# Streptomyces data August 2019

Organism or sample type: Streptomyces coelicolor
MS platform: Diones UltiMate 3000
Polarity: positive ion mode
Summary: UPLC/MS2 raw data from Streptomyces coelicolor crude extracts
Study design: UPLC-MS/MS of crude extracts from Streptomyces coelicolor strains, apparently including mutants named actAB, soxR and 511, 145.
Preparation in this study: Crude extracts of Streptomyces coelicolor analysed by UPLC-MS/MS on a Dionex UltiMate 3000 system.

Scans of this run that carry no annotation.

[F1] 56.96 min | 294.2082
mz_values: [259.1694,276.1959,231.1746,163.1117,248.2011,199.1483,233.1902,189.0913,189.1644,241.1596,213.1649,145.1016,203.1802,277.1805,161.0971,203.1073,133.1017]
intensity_values: [100,45,28,24,21,17,14,10,8,8,7,7,6,6,6,6,5]

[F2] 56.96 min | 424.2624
mz_values: [424.2646,406.2494,392.2321,177.0660,379.2380,191.0815,407.2560,162.0788,189.0665,93.0858,209.1395,351.7634,168.2018,296.9997,297.8418]
intensity_values: [100,32,21,19,16,11,6,5,5,3,3,3,3,3,3]

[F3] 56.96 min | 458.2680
mz_values: [369.2169,413.2430,441.2397,343.2383,458.2651,175.0873,204.0779,395.2327,73.0049,409.1971,193.2321,130.0883,174.1766]
intensity_values: [100,50,47,31,20,19,10,7,5,5,5,5,4]

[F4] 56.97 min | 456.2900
mz_values: [75.0450,348.2171,392.2321,316.1911,177.0659,288.1969,301.1930,270.1851,274.1802,444.0070,66.9749,77.0159,222.8463,262.2069]
intensity_values: [100,81,57,27,21,10,8,7,6,6,6,5,5,5]

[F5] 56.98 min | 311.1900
mz_values: [209.1173,237.1122,255.1224,57.0709,185.0984,289.1873,181.0495,153.0544]
intensity_values: [100,92,10,10,7,5,4,4]

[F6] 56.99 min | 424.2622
mz_values: [424.2639,406.2489,392.2344,177.0660,191.0820,407.2579,162.0786,379.2370,350.1852,189.0662,386.6899,217.1333,178.0297]
intensity_values: [100,41,28,18,14,10,6,6,5,4,3,3,3]

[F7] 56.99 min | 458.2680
mz_values: [369.2173,413.2437,441.2378,343.2386,175.0869,458.2655,177.0662,204.0771,440.2557,362.6808,124.9585,205.9721,192.8790]
intensity_values: [100,53,42,24,21,10,10,9,7,6,6,6,6]

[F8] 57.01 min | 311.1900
mz_values: [209.1172,237.1121,57.0709,255.1228,185.0984,289.1878,181.0496]
intensity_values: [100,94,13,11,6,5,4]

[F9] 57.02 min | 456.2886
mz_values: [75.0449,348.2168,392.2317,316.1909,177.0668,288.1974,424.2604,423.2528,97.9766,86.9627,332.2248,435.0605,274.1793,132.1252,401.7710,210.8872]
intensity_values: [100,95,50,32,26,10,9,7,7,7,7,7,6,6,6,5]

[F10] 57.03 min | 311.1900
mz_values: [209.1173,237.1122,255.1226,57.0709,185.0982,289.1880,181.0495,153.0547,293.1739]
intensity_values: [100,91,11,11,5,5,4,4,3]

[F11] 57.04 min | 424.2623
mz_values: [424.2655,406.2504,392.2315,177.0660,191.0818,379.2380,162.0793,350.1868,407.2546,189.0660,327.6595,234.8964,374.2243,205.8160,175.0873,401.0449,68.0534]
intensity_values: [100,43,34,26,16,7,7,7,6,6,5,4,4,4,3,3,3]

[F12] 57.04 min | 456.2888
mz_values: [75.0450,348.2170,392.2350,316.1904,177.0665,423.2536,274.1812,375.2048,377.8600,288.1961,398.0443,415.1839,90.9778]
intensity_values: [100,96,68,40,33,10,9,8,7,6,6,5,5]

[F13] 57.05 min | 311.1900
mz_values: [209.1172,237.1121,255.1225,57.0709,181.0497,153.0546,185.0980,289.1881]
intensity_values: [100,97,11,11,5,5,5,4]

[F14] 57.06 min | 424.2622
mz_values: [424.2659,406.2489,392.2340,177.0657,191.0822,162.0791,350.1876,379.2369,189.0661,142.0021,353.8372,302.9615,290.8757,85.0322]
intensity_values: [100,48,26,22,15,12,11,11,6,3,3,3,3,2]

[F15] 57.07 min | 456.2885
mz_values: [75.0450,348.2157,392.2328,177.0661,316.1911,270.1852,415.2592,375.2061,374.1079,180.1239]
intensity_values: [100,90,60,32,29,8,7,7,6,6]

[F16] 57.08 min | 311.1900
mz_values: [209.1173,237.1122,255.1225,57.0709,181.0496,185.0981,153.0550,289.1875]
intensity_values: [100,98,11,10,5,4,3,3]

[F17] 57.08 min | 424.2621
mz_values: [424.2665,406.2481,392.2330,177.0663,407.2394,191.0821,350.1868,379.2375,162.0790,189.0658,268.1089,157.8333,70.0689,61.0500]
intensity_values: [100,44,31,25,15,14,14,13,13,6,4,4,3,3]

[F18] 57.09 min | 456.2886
mz_values: [348.2164,75.0451,392.2327,316.1912,177.0662,256.1708,274.1802,415.4778,373.2094,288.1974,143.0873,284.1677,123.9567]
intensity_values: [100,90,80,44,29,10,9,8,8,7,7,7,6]

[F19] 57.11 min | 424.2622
mz_values: [424.2658,406.2497,177.0661,392.2342,191.0828,162.0793,379.2390,407.2395,189.0667,161.0719,350.1861,365.7019,301.6750,57.0889]
intensity_values: [100,47,26,26,13,8,7,6,6,6,6,4,3,3]

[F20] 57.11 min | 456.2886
mz_values: [348.2163,75.0449,392.2351,316.1904,177.0661,423.2505,274.1814,270.1849,375.2042,262.0356,249.2285,132.9822]
intensity_values: [100,85,57,33,28,8,6,6,5,5,5,4]

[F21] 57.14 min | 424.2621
mz_values: [424.2666,406.2489,392.2334,177.0663,191.0818,407.2371,379.2386,162.0793,189.0661,350.1872,297.1555,367.1900,156.0790]
intensity_values: [100,40,24,19,15,15,13,6,4,3,3,3,3]

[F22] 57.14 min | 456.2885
mz_values: [75.0450,348.2173,392.2341,316.1913,177.0661,270.1858,288.1962,274.1808,375.2107,424.2613,320.8425,259.0060,63.0076,51.0079]
intensity_values: [100,79,69,31,20,10,9,6,6,6,5,5,5,4]

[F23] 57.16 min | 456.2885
mz_values: [75.0450,348.2165,392.2354,316.1908,177.0663,274.1814,288.1958,424.2631,304.8068,270.1852,346.7812,214.1220,406.0451,228.0645,165.1406]
intensity_values: [100,95,60,35,23,10,10,7,6,6,6,6,5,5,5]

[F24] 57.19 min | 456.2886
mz_values: [75.0450,348.2167,392.2345,316.1907,177.0667,288.1967,274.1802,198.8013,285.7237,270.1850,307.3294,337.4095,67.0643,170.8239,366.0458,119.1145,94.9664,94.9874]
intensity_values: [100,96,60,30,29,20,11,8,8,7,7,6,6,6,6,5,5,5]

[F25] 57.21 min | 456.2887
mz_values: [75.0450,348.2166,392.2327,316.1906,177.0669,288.1971,270.1864,325.1903,375.2073,382.8845,424.2600,256.1691,134.8568,69.9724]
intensity_values: [100,83,56,53,14,13,12,7,7,7,7,6,5,4]

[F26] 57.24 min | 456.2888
mz_values: [75.0450,348.2164,392.2338,316.1919,423.2520,177.0667,288.1961,274.1807,62.0404,214.0370,387.0870,51.0420]
intensity_values: [100,75,71,32,12,9,8,8,6,6,5,4]

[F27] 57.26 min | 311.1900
mz_values: [237.1123,209.1174,255.1225,57.0709,185.0983,181.0498,289.1883,153.0551]
intensity_values: [100,100,11,11,5,5,5,3]

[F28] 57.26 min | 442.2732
mz_values: [318.2062,442.2709,219.0768,177.0661,410.2444,424.2597,201.0665,407.2341,290.2110,175.0870,224.1996,187.0505,392.2361,193.0617,234.1853,93.0455]
intensity_values: [100,72,39,35,30,23,13,10,8,7,7,4,4,4,4,3]

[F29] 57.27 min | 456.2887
mz_values: [348.2173,75.0450,392.2324,316.1912,177.0663,270.1870,288.1970,268.0777,160.1619,412.0712,372.2477,142.1797,76.9628]
intensity_values: [100,95,57,41,29,10,9,7,6,6,6,6,5]

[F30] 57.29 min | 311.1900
mz_values: [209.1173,237.1122,57.0709,255.1225,185.0982,289.1880,181.0493,153.0547]
intensity_values: [100,94,11,10,7,6,5,4]
